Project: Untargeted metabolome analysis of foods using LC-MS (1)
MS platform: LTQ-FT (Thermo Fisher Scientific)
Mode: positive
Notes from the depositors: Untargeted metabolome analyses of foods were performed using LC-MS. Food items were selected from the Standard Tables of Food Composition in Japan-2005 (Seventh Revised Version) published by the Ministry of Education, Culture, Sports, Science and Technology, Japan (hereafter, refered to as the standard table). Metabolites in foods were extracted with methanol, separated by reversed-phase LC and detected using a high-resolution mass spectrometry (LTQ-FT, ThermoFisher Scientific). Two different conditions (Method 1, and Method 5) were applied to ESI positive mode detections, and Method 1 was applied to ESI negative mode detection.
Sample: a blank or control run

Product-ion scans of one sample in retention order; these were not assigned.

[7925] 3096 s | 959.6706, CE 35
data = [(695.517, 335), (890.073, 633), (927.930, 999)]

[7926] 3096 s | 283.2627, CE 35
data = [(108.997, 21), (111.134, 34), (125.043, 30), (129.058, 32), (136.955, 20), (149.127, 44), (163.045, 21), (169.054, 22), (177.089, 51), (205.237, 32), (207.146, 27), (223.254, 61), (226.946, 54), (237.120, 32), (241.205, 254), (241.994, 76), (247.275, 304), (265.206, 999)]

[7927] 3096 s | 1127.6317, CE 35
data = [(632.189, 999)]

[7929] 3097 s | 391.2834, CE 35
data = [(149.094, 858), (150.152, 681), (175.073, 130), (247.001, 474), (279.080, 561), (280.059, 769), (286.805, 209), (333.097, 104), (342.652, 229), (356.039, 229), (374.272, 999)]

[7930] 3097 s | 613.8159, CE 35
data = [(317.095, 216), (465.307, 278), (551.176, 465), (578.081, 213), (595.707, 999)]

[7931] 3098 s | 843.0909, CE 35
data = [(629.242, 219), (763.649, 999), (781.851, 213)]

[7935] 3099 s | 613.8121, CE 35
data = [(436.356, 246), (475.019, 217), (552.980, 595), (567.073, 999), (583.814, 554), (595.346, 929)]

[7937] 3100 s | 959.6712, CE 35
data = [(426.023, 999), (817.386, 656)]

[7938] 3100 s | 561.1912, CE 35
data = [(310.972, 147), (487.531, 204), (542.934, 999), (547.724, 90), (552.081, 677)]

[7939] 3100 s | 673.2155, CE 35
data = [(392.870, 132), (444.999, 167), (529.410, 476), (560.386, 332), (566.953, 245), (627.511, 410), (634.583, 999), (657.691, 460)]

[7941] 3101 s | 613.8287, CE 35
data = [(284.197, 613), (495.301, 648), (555.795, 999), (577.508, 965), (580.293, 438)]

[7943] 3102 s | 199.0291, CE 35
data = [(67.082, 41), (82.909, 145), (83.951, 21), (90.946, 33), (93.123, 50), (96.994, 156), (107.108, 40), (111.049, 63), (112.869, 28), (121.043, 28), (122.139, 36), (138.972, 95), (141.137, 24), (157.832, 999), (163.096, 262), (181.106, 204), (182.017, 24)]

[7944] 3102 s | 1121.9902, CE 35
data = [(431.005, 99), (546.220, 100), (666.229, 23), (679.270, 67), (767.133, 86), (777.924, 152), (790.158, 183), (866.025, 70), (878.018, 677), (879.139, 241), (890.067, 599), (990.090, 999), (991.053, 240), (1027.967, 91), (1090.157, 43)]

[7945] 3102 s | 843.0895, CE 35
data = [(637.613, 81), (652.829, 342), (662.237, 330), (769.332, 111), (777.783, 108), (793.484, 999), (807.139, 104), (824.949, 629)]

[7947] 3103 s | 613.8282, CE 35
data = [(353.399, 280), (355.124, 172), (525.342, 820), (533.248, 629), (567.164, 296), (568.575, 496), (576.086, 999), (577.354, 156), (595.100, 230), (596.025, 384), (596.740, 389)]

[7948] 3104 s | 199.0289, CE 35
data = [(80.883, 45), (82.914, 107), (83.875, 30), (92.999, 34), (95.015, 58), (96.963, 46), (97.989, 35), (100.009, 82), (107.091, 70), (108.059, 30), (108.947, 69), (110.958, 68), (113.932, 61), (128.096, 55), (135.063, 71), (139.165, 91), (140.111, 46), (152.840, 56), (154.970, 42), (157.960, 999), (162.879, 86), (181.116, 295)]

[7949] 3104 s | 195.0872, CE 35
data = [(88.875, 50), (138.045, 999), (150.905, 78), (152.949, 29), (153.884, 69), (163.119, 42), (177.055, 190)]

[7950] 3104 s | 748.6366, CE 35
data = [(257.162, 916), (613.609, 999)]

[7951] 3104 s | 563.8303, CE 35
data = [(501.889, 999)]

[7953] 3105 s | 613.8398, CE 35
data = [(287.340, 736), (355.343, 831), (456.990, 156), (569.707, 999), (570.845, 140), (577.065, 318), (578.570, 638), (597.484, 173)]

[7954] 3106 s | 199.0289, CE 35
data = [(66.987, 61), (70.972, 32), (71.956, 41), (81.023, 63), (81.884, 47), (82.980, 92), (86.029, 57), (93.026, 40), (95.024, 100), (97.051, 80), (98.884, 29), (106.972, 53), (110.985, 67), (114.112, 95), (121.070, 176), (122.977, 63), (128.037, 45), (135.060, 128), (139.004, 93), (157.885, 999), (163.065, 136), (180.991, 436)]

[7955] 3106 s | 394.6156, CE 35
data = [(142.011, 260), (243.264, 539), (330.950, 432), (365.440, 999)]

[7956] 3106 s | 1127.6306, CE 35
data = [(523.598, 402), (531.354, 661), (881.393, 488), (887.492, 350), (1008.423, 351), (1066.841, 999), (1089.177, 639)]

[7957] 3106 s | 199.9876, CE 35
data = [(94.053, 45), (96.885, 37), (110.141, 43), (158.829, 999), (172.026, 25), (182.119, 78)]

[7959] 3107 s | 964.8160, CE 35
data = [(774.443, 192), (829.195, 999)]

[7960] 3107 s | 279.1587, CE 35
data = [(141.184, 20), (149.084, 159), (167.002, 67), (204.867, 999), (221.185, 29), (222.855, 54), (224.966, 23), (230.035, 65), (233.029, 105), (235.187, 62), (237.194, 77), (237.856, 69), (243.301, 162), (261.098, 118), (273.185, 55)]

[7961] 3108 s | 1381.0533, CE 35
data = [(1344.625, 999)]

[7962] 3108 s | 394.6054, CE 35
data = [(135.002, 319), (265.289, 999), (278.009, 209), (280.955, 733), (291.279, 351), (309.133, 424), (327.105, 807), (337.135, 906), (351.294, 759), (353.386, 175), (376.261, 772), (377.307, 923)]

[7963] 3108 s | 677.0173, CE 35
data = [(427.157, 61), (429.048, 483), (580.716, 999), (617.694, 156), (630.844, 124), (663.350, 88)]

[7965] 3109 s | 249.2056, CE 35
data = [(100.927, 86), (114.987, 281), (116.938, 70), (173.014, 999), (174.929, 90), (191.111, 25), (193.117, 47), (206.862, 21), (228.156, 21), (231.167, 100)]

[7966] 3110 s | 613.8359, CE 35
data = [(378.979, 181), (426.156, 502), (454.065, 410), (480.312, 403), (510.507, 366), (548.936, 366), (552.417, 128), (555.566, 999), (570.545, 343), (575.075, 274), (577.986, 277), (578.936, 717), (595.096, 676), (596.663, 454)]

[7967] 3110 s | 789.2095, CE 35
data = [(611.427, 403), (613.508, 722), (745.199, 999), (771.937, 439)]

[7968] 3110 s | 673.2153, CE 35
data = [(183.330, 194), (438.458, 914), (546.196, 271), (637.087, 999)]

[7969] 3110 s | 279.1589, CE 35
data = [(135.074, 29), (149.045, 284), (151.081, 63), (166.941, 110), (191.224, 20), (204.824, 999), (221.046, 48), (234.777, 37), (237.099, 31), (249.056, 29), (261.221, 92), (262.045, 53)]

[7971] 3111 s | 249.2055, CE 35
data = [(100.961, 71), (158.893, 37), (172.913, 999), (191.008, 42), (192.944, 62), (220.899, 21), (231.055, 141)]

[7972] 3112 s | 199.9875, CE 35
data = [(158.915, 999), (171.887, 20), (183.066, 48)]

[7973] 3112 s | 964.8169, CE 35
data = [(760.098, 999)]

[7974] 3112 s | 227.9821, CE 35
data = [(84.868, 37), (167.212, 22), (168.931, 50), (170.035, 61), (186.973, 999), (191.142, 76), (193.084, 48), (207.198, 104), (209.175, 119), (209.921, 69), (210.971, 77)]

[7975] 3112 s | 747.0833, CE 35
data = [(204.910, 999), (684.898, 170), (726.141, 965)]

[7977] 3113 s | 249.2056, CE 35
data = [(116.933, 97), (132.840, 44), (135.060, 63), (173.003, 999), (174.194, 37), (175.062, 36), (184.957, 65), (191.002, 26), (192.958, 21), (202.915, 22), (213.205, 33), (230.941, 136)]

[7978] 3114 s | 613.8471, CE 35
data = [(356.839, 166), (386.204, 999), (468.303, 431), (594.521, 311)]

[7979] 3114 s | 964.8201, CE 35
data = [(407.779, 296), (865.640, 377), (920.001, 249), (946.614, 999), (949.956, 508)]

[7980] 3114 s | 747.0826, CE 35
data = [(358.353, 198), (623.942, 322), (654.887, 169), (664.052, 999), (710.991, 191)]

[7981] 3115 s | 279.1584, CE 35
data = [(149.018, 284), (167.155, 107), (204.851, 999), (233.979, 140), (261.171, 406)]

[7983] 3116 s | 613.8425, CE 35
data = [(450.243, 42), (481.358, 75), (500.868, 129), (554.996, 252), (567.461, 75), (586.215, 999), (595.442, 70), (599.397, 268), (611.029, 123)]

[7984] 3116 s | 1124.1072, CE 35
data = [(341.808, 215), (991.063, 999), (1029.680, 859), (1072.610, 495), (1086.136, 631)]

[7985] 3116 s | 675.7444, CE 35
data = [(581.143, 999)]

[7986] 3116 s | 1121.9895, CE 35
data = [(644.060, 53), (646.013, 20), (667.166, 29), (678.212, 113), (745.883, 53), (765.851, 45), (778.045, 279), (870.277, 22), (878.073, 670), (879.080, 43), (890.230, 226), (891.422, 45), (898.835, 37), (970.134, 55), (973.844, 70), (990.081, 999), (991.022, 135), (999.965, 31), (1067.867, 35), (1076.230, 26), (1101.899, 73), (1103.707, 85)]

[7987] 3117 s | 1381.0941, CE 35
data = [(453.058, 196), (1358.744, 999), (1362.361, 165)]

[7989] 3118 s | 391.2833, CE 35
data = [(134.977, 137), (148.985, 773), (163.202, 42), (181.151, 72), (190.906, 181), (238.991, 200), (251.070, 64), (258.020, 36), (261.772, 306), (267.176, 115), (279.955, 999), (322.824, 75), (325.126, 406), (326.711, 240), (343.133, 446), (357.147, 584), (373.407, 36), (374.233, 818), (375.149, 237)]

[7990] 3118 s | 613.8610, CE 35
data = [(201.059, 151), (340.096, 178), (486.992, 463), (526.514, 434), (539.251, 774), (546.274, 249), (551.598, 999), (568.133, 235), (596.186, 274)]

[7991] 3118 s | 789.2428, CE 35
data = [(271.056, 339), (357.166, 561), (450.367, 332), (682.028, 355), (751.153, 999)]

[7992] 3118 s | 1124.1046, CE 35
data = [(545.625, 999), (990.882, 895)]

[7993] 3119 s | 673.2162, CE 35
data = [(534.832, 999), (541.431, 691), (581.230, 736), (601.235, 599), (655.481, 832), (656.283, 787)]

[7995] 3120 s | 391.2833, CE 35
data = [(127.099, 76), (148.877, 999), (150.084, 299), (151.165, 51), (165.018, 38), (167.153, 208), (201.144, 42), (216.022, 24), (239.123, 90), (261.738, 117), (279.164, 103), (279.952, 153), (287.102, 63), (309.377, 61), (324.936, 61), (332.201, 106), (342.994, 202), (350.970, 114), (357.152, 155), (362.265, 35), (374.145, 80), (375.339, 132)]

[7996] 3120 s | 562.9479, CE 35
data = [(221.222, 345), (341.165, 283), (345.115, 599), (467.240, 267), (500.478, 112), (517.228, 445), (527.353, 316), (528.704, 83), (544.879, 999)]

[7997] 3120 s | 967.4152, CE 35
data = [(384.798, 248), (794.880, 540), (804.146, 431), (928.990, 164), (931.474, 999), (941.351, 948)]

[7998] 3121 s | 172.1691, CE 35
data = [(88.882, 423), (116.053, 87), (130.838, 999), (154.106, 219)]

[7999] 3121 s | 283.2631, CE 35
data = [(100.895, 93), (124.867, 65), (133.059, 51), (134.985, 123), (143.028, 35), (163.076, 155), (181.074, 21), (210.851, 25), (213.259, 24), (239.274, 31), (240.088, 28), (241.083, 70), (242.034, 40), (247.271, 362), (253.174, 60), (265.240, 999), (266.308, 122), (274.241, 59)]

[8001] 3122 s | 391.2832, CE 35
data = [(144.967, 72), (149.044, 999), (150.033, 456), (155.187, 66), (166.840, 345), (168.085, 272), (217.119, 64), (219.088, 61), (228.265, 60), (251.253, 109), (260.304, 118), (261.097, 180), (261.777, 140), (278.869, 233), (279.973, 757), (286.961, 55), (329.374, 179), (347.181, 109), (357.140, 149), (360.739, 80), (374.108, 206), (375.031, 329)]

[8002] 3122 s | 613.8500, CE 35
data = [(517.167, 191), (527.566, 264), (578.116, 366), (585.026, 437), (591.397, 788), (595.009, 233), (595.838, 999), (596.746, 125), (604.627, 731)]

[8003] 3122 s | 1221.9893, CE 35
data = [(554.272, 38), (616.215, 36), (774.643, 92), (780.266, 105), (821.010, 21), (878.241, 428), (879.032, 73), (890.127, 36), (891.145, 106), (958.315, 138), (978.189, 137), (990.114, 226), (990.923, 61), (1090.205, 999), (1108.085, 21), (1204.814, 51)]

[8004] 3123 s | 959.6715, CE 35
data = [(690.397, 704), (697.188, 999), (852.131, 407), (951.032, 767)]
